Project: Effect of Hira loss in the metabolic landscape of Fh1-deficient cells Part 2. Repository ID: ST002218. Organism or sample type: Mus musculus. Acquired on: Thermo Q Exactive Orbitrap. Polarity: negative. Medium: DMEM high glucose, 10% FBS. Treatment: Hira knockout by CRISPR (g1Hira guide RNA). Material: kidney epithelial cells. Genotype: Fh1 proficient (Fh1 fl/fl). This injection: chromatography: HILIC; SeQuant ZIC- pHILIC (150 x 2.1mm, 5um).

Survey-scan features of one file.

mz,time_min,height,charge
231.062,11.07,2.5e7,1
247.094,11.09,1.0e7,1
91.022,11.09,3.6e6,-
302.100,11.09,3.5e6,1
87.045,11.09,1.6e6,-
121.030,11.09,1.4e6,-
166.054,11.11,2.9e6,-
93.035,11.11,2.2e6,-
261.073,11.13,1.8e7,1
96.970,11.13,8.6e6,-
78.959,11.15,1.8e6,-
304.115,11.17,4.5e6,1
280.036,11.22,2.9e6,1
122.985,11.22,2.7e6,-
427.126,11.22,2.4e6,1
152.012,11.22,2.4e6,1
168.043,11.22,2.1e6,-
548.191,11.22,1.5e6,1
138.020,11.22,1.0e6,1
244.059,11.24,3.5e7,1
96.970,11.24,2.6e7,-
182.059,11.24,2.2e7,1
78.959,11.24,2.4e6,-
129.092,11.24,1.4e6,-
228.064,11.24,1.4e6,1
95.962,11.24,1.0e6,1
226.049,11.24,9.8e5,1
114.020,11.26,1.1e6,1
132.030,11.28,1.1e8,1
315.097,11.28,2.0e6,1
88.040,11.30,4.1e6,1
115.004,11.30,1.7e6,1
89.025,11.32,1.0e6,-
87.045,11.38,1.7e6,-
174.041,11.40,1.1e6,1
101.061,11.49,8.6e6,-
121.030,11.49,1.4e6,-
129.092,11.49,1.3e6,-
143.108,11.55,2.9e6,-
101.061,11.57,8.4e6,-
134.047,11.57,1.7e6,1
171.006,11.65,7.8e6,1
94.981,11.65,1.5e6,-
175.025,11.68,1.9e6,1
203.067,11.72,4.0e6,1
229.083,11.72,3.9e6,1
233.078,11.74,3.2e6,1
128.035,11.74,2.0e6,-
146.046,11.76,4.9e6,1
145.062,11.76,1.5e6,1
349.162,11.76,1.1e6,1
169.098,11.76,1.1e6,-
179.056,11.78,5.8e7,1
359.120,11.78,1.1e7,1
367.105,11.78,3.4e6,1
215.033,11.78,3.0e6,1
323.029,11.78,2.6e6,1
161.046,11.78,2.1e6,1
258.038,11.78,1.8e6,1
201.038,11.78,9.9e5,-
73.030,11.78,9.8e5,1
117.019,11.80,9.7e6,1
96.970,11.80,9.6e6,-
277.033,11.80,2.2e6,1
147.030,11.82,5.7e6,1
349.055,11.82,1.6e6,-
274.105,11.82,1.5e6,1
129.092,11.82,1.3e6,-
392.566,11.82,1.0e6,2
168.991,11.84,2.0e7,1
246.968,11.84,2.8e6,-
313.045,11.84,2.3e6,1
476.075,11.84,2.1e6,1
338.989,11.86,1.4e7,1
101.061,11.86,8.3e6,-
341.005,11.86,9.7e5,-
606.075,11.91,5.9e7,1
302.534,11.91,1.4e6,2
210.029,11.93,1.7e7,1
421.065,11.93,2.8e6,1
78.959,11.93,1.9e6,-
192.018,11.93,1.2e6,1
632.101,11.93,1.2e6,1
91.022,12.01,3.5e6,-
613.141,12.01,1.2e6,1
145.014,12.03,2.2e7,1
101.024,12.03,6.3e6,1
229.012,12.07,2.4e6,1
426.023,12.12,4.7e6,1
94.981,12.12,1.3e6,-
121.030,12.12,1.3e6,-
333.060,12.14,5.1e6,1
96.970,12.14,4.7e6,-
170.997,12.16,1.0e6,-
93.035,12.20,2.2e6,-
512.823,12.22,3.1e6,1
414.846,12.22,2.4e6,-
96.970,12.24,1.9e8,1
194.946,12.24,1.3e8,1
176.936,12.24,6.6e7,1
292.924,12.24,4.0e7,1
78.959,12.24,1.6e7,-
390.901,12.24,6.6e6,-
586.855,12.24,1.4e6,-
308.058,12.24,9.8e5,1
488.878,12.26,2.2e6,-
128.035,12.26,1.8e6,-
254.913,12.26,1.4e6,-
334.880,12.26,1.2e6,-
174.947,12.26,1.0e6,-
221.060,12.28,2.1e6,1
134.018,12.32,1.3e6,-
89.024,12.37,1.3e6,-
133.014,12.41,1.3e8,1
115.004,12.41,1.0e7,1
143.108,12.41,2.8e6,-
96.960,12.41,1.6e6,-
230.991,12.41,1.4e6,-
259.022,12.41,1.2e6,1
87.045,12.43,1.6e6,-
128.035,12.45,1.8e6,-
96.970,12.49,6.5e7,-
128.035,12.51,1.7e6,-
610.800,12.51,1.0e6,1
101.061,12.53,8.3e6,-
412.883,12.55,1.7e6,-
91.022,12.58,3.5e6,-
314.906,12.58,1.1e6,-
189.052,12.60,1.1e6,-
168.991,12.62,2.2e6,1
96.970,12.64,3.8e7,-
87.045,12.64,1.6e6,-
96.960,12.70,3.4e6,-
143.108,12.72,3.0e6,-
565.048,12.74,3.2e7,1
87.045,12.74,1.5e6,-
129.092,12.74,1.5e6,-
184.002,12.83,2.1e6,1
96.970,12.87,2.4e7,-
175.036,12.87,1.1e6,1
425.081,12.89,1.5e6,1
196.895,12.91,2.5e6,-
128.035,12.91,1.7e6,-
146.046,12.91,9.9e5,-
402.995,12.93,4.3e6,1
505.988,12.95,3.5e7,1
527.957,12.95,2.3e6,1
603.966,12.95,2.3e6,1
426.023,12.95,1.5e6,1
259.022,13.00,4.2e6,1
357.000,13.00,1.9e6,1
170.997,13.00,1.0e6,-
96.960,13.02,4.4e6,-
184.986,13.10,4.4e6,1
91.022,13.16,3.6e6,-
93.035,13.16,2.2e6,-
96.960,13.18,5.4e6,-
87.045,13.18,1.6e6,-
96.960,13.27,5.9e6,-
101.061,13.29,7.8e6,-
611.145,13.37,2.5e6,1
138.971,13.39,1.1e6,-
138.971,13.46,1.3e6,-
91.022,13.48,3.4e6,-
121.030,13.48,1.3e6,-
96.970,13.50,8.4e6,-
194.937,13.50,2.7e6,-
282.953,13.50,2.4e6,1
261.073,13.50,1.8e6,1
264.943,13.52,4.3e6,1
166.975,13.52,1.6e6,1
96.960,13.56,3.2e7,1
194.927,13.56,2.0e7,1
216.909,13.56,1.0e6,-
101.061,13.58,8.1e6,-
173.009,13.60,5.2e6,1
129.019,13.60,1.9e6,1
96.970,13.65,7.6e6,-
91.022,13.69,3.4e6,-
482.962,13.75,1.0e7,1
196.895,13.77,2.1e6,-
91.022,13.86,3.4e6,-
101.061,13.88,8.0e6,-
129.092,13.88,1.4e6,-
91.022,13.98,3.3e6,-
111.009,13.98,9.8e5,-
101.061,14.00,7.9e6,-
129.092,14.07,1.2e6,-
481.978,14.11,1.6e6,1
96.970,14.17,5.7e6,-
191.020,14.19,2.3e7,1
101.061,14.32,8.2e6,-
91.022,14.32,3.3e6,-
129.092,14.32,1.3e6,-
579.028,14.41,7.7e6,1
101.061,14.47,7.6e6,-
129.092,14.49,1.4e6,-
89.025,14.49,9.8e5,-
96.970,14.57,4.7e6,-
91.022,14.74,3.4e6,-
116.929,14.74,9.8e5,-
96.970,14.81,4.2e6,-
101.061,14.85,8.0e6,1
116.929,14.93,1.1e6,-
116.929,15.10,1.2e6,-
96.970,15.14,3.8e6,-
171.139,15.19,1.9e6,-
94.981,15.25,9.9e5,-
101.061,15.27,7.9e6,-
145.098,15.27,2.4e6,1
91.022,15.29,3.2e6,-
237.125,15.29,1.1e6,1
101.061,15.48,7.6e6,-
129.092,15.48,1.2e6,-
116.929,15.52,1.2e6,-
93.035,15.61,2.0e6,-
173.104,15.69,5.7e6,1
171.139,15.76,1.8e6,-
96.970,15.84,2.8e6,-
96.970,15.93,2.8e6,-
129.092,15.95,1.2e6,-
101.061,15.99,7.3e6,-
116.929,16.01,1.1e6,-
129.092,16.08,1.3e6,-
116.929,16.08,9.7e5,-
101.061,16.10,7.6e6,-
101.061,16.38,7.4e6,-
91.022,16.38,3.4e6,1
96.970,16.38,2.5e6,-
93.035,16.38,2.0e6,-
94.981,16.38,9.8e5,-
101.061,16.42,7.4e6,-
129.092,16.63,1.2e6,-
101.061,16.72,7.3e6,-
129.092,16.72,1.2e6,-
101.061,16.84,7.4e6,-
171.139,16.95,1.8e6,-
129.092,17.19,1.2e6,-
129.092,17.72,1.3e6,-
171.139,17.74,1.7e6,-
140.978,17.78,5.7e6,-
80.012,17.78,4.7e6,-
101.061,17.80,7.5e6,-
124.002,17.82,1.5e6,-
80.012,17.86,6.8e6,1
171.960,17.86,3.9e6,-
277.925,17.86,3.5e6,-
343.897,17.86,2.1e6,-
270.943,17.90,3.7e6,-
685.774,17.90,2.4e6,1
256.927,17.90,2.2e6,1
362.892,17.90,1.6e6,-
228.932,17.92,1.4e8,1
294.904,17.92,8.4e7,1
334.897,17.92,8.4e7,1
100.986,17.92,6.2e7,1
166.957,17.92,4.9e7,1
440.861,17.92,3.0e7,1
347.886,17.92,2.7e7,1
367.882,17.92,2.4e7,1
612.797,17.92,2.2e7,1
272.922,17.92,1.3e7,1
312.915,17.92,1.3e7,1
824.727,17.92,1.2e7,1
546.825,17.92,1.1e7,1
484.851,17.92,7.9e6,1
718.762,17.92,5.7e6,1
378.887,17.92,4.5e6,-
665.780,17.92,3.3e6,-
202.953,17.92,3.3e6,-
652.790,17.92,3.0e6,1
96.988,17.92,2.9e6,-
310.935,17.92,2.7e6,-
579.810,17.92,2.4e6,-
190.955,17.92,2.2e6,-
348.388,17.92,2.2e6,2
368.384,17.92,2.1e6,2
590.815,17.92,2.0e6,1
802.745,17.92,1.5e6,-
402.884,17.92,1.2e6,-
246.943,17.92,1.1e6,-
568.833,17.92,1.1e6,-
162.960,17.95,1.2e8,1
400.868,17.95,9.6e7,1
188.939,17.95,6.9e7,1
122.968,17.95,4.1e7,-
268.925,17.95,2.4e7,1
184.968,17.95,2.3e7,1
506.833,17.95,2.3e7,1
144.975,17.95,2.0e7,-
206.950,17.95,1.3e7,1
140.978,17.95,7.6e6,1
559.815,17.95,4.7e6,1
356.905,17.95,2.9e6,-
145.984,17.95,2.6e6,1
632.792,17.95,2.5e6,-
376.907,17.95,2.4e6,-
401.370,17.95,2.4e6,-
453.851,17.95,2.2e6,-
416.900,17.95,2.0e6,-
738.757,17.95,2.0e6,1
771.744,17.95,2.0e6,1
124.002,17.95,1.9e6,-
296.919,17.95,1.7e6,-
482.871,17.95,1.2e6,1
389.878,17.95,1.2e6,-
601.806,17.95,1.2e6,-
80.012,17.97,7.9e6,-
204.971,17.97,3.1e6,-
314.900,17.97,2.4e6,-
164.978,17.97,1.4e6,-
791.741,17.97,1.3e6,-
336.902,17.99,1.4e6,-
456.835,18.09,2.2e6,-
522.807,18.09,1.8e6,-
408.856,18.09,1.5e6,-
355.873,18.09,1.2e6,-
375.870,18.09,1.0e6,-
628.772,18.09,9.9e5,-
100.986,18.11,3.8e7,-
310.878,18.11,1.0e7,1
350.871,18.11,6.3e6,-
416.842,18.11,6.0e6,1
129.092,18.11,1.2e6,-
244.906,18.14,1.4e7,1
91.022,18.14,3.2e6,-
288.896,18.14,1.9e6,1
204.913,18.16,2.0e7,1
178.934,18.16,7.9e6,1
326.852,18.16,5.9e6,1
366.844,18.16,3.0e6,1
432.816,18.16,2.6e6,1
182.931,18.18,1.2e7,1
260.880,18.18,9.3e6,1
138.942,18.18,7.6e6,1
200.942,18.18,2.9e6,-
304.870,18.18,1.9e6,-
448.790,18.18,1.7e6,-
220.887,18.20,1.9e7,1
342.826,18.20,3.9e6,1
382.818,18.20,1.9e6,1
464.764,18.20,1.1e6,-
276.854,18.22,5.1e6,1
320.844,18.22,3.0e6,1
194.908,18.22,1.3e6,-
398.792,18.22,1.2e6,-
282.888,18.22,1.1e6,-
116.960,18.24,2.6e7,1
160.949,18.24,1.3e7,1
236.861,18.24,1.0e7,1
139.976,18.24,1.0e7,-
198.905,18.24,7.1e6,1
95.986,18.24,6.3e6,-
72.970,18.24,4.0e6,-
154.915,18.24,2.5e6,-
358.800,18.24,2.2e6,1
298.862,18.24,1.0e6,-
420.801,18.24,1.0e6,-
216.916,18.24,9.7e5,-
336.818,18.26,1.9e6,-
292.828,18.26,1.2e6,-
94.981,18.39,1.0e6,-
91.022,18.62,3.2e6,-
101.061,18.66,7.3e6,-
93.035,18.69,1.9e6,-
96.970,18.94,1.2e6,-
162.960,18.98,3.2e6,-
228.932,18.98,3.0e6,1
166.957,18.98,2.0e6,-
188.939,18.98,2.0e6,-
122.968,18.98,1.9e6,-
294.904,18.98,1.4e6,-
184.968,18.98,1.3e6,-
334.897,18.98,1.2e6,-
400.868,18.98,1.2e6,-
101.061,19.11,7.4e6,-
129.092,19.11,1.2e6,-
96.970,19.13,1.2e6,-
100.986,19.33,2.1e6,-
171.139,19.37,1.7e6,-
91.022,19.39,3.1e6,-
101.061,19.52,7.5e6,-
129.092,19.56,1.2e6,-
171.139,19.69,1.7e6,-
96.970,19.69,1.2e6,-
101.061,19.84,7.4e6,-
100.986,19.88,2.1e6,-
96.970,19.90,1.2e6,-
94.993,19.92,1.0e6,-
101.061,20.03,7.4e6,-
129.092,20.03,1.2e6,-
96.970,20.09,1.2e6,-
94.993,20.16,1.0e6,-
101.061,20.26,7.3e6,-
100.986,20.48,1.2e6,-
94.993,20.56,1.2e6,-
96.970,20.56,1.1e6,-
169.098,20.62,1.8e6,1
94.993,20.69,1.1e6,-
96.970,20.71,1.1e6,-
